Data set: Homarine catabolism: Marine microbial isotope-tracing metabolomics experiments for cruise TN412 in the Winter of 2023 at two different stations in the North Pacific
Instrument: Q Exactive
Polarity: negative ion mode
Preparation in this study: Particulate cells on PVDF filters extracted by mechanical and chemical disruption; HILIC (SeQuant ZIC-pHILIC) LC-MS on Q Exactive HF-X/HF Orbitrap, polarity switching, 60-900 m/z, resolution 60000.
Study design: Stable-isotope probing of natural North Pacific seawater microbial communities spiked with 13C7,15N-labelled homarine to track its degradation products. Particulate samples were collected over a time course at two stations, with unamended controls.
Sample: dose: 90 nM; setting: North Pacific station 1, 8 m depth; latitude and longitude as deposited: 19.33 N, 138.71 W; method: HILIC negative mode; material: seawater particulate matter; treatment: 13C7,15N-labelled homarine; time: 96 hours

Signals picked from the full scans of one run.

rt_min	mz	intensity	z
0.08	68.013	7.3e6	-
0.08	122.035	4.0e6	-
0.08	98.024	3.2e6	-
0.08	107.035	2.6e6	-
0.08	96.008	2.2e6	-
0.08	75.008	1.6e6	-
0.08	72.992	1.4e6	-
0.08	80.964	1.1e6	-
0.08	140.046	8.1e5	-
0.08	94.029	7.3e5	-
0.08	131.035	5.4e5	-
0.08	87.008	3.8e5	-
0.08	154.062	3.1e5	-
0.08	165.041	2.8e5	-
0.09	66.009	9.2e6	-
0.09	94.992	7.4e6	-
0.09	116.928	7.1e6	-
0.09	135.944	7.0e6	-
0.09	85.999	3.7e6	-
0.09	86.024	3.5e6	-
0.09	94.980	3.4e6	-
0.09	137.940	2.6e6	-
0.09	96.959	1.4e6	-
0.09	74.024	1.3e6	-
0.09	117.928	9.7e5	-
0.09	72.008	6.1e5	-
0.09	87.019	6.0e5	-
0.09	99.925	5.6e5	-
0.09	115.920	5.4e5	-
0.09	100.039	3.7e5	-
0.09	68.995	3.2e5	-
0.09	71.013	3.1e5	-
0.09	124.015	3.0e5	-
0.09	114.933	2.8e5	-
0.09	100.985	2.8e5	-
0.09	88.003	2.7e5	-
0.11	76.987	1.5e7	-
0.11	73.016	1.2e7	-
0.13	88.039	1.2e7	1
0.13	85.028	4.8e5	-
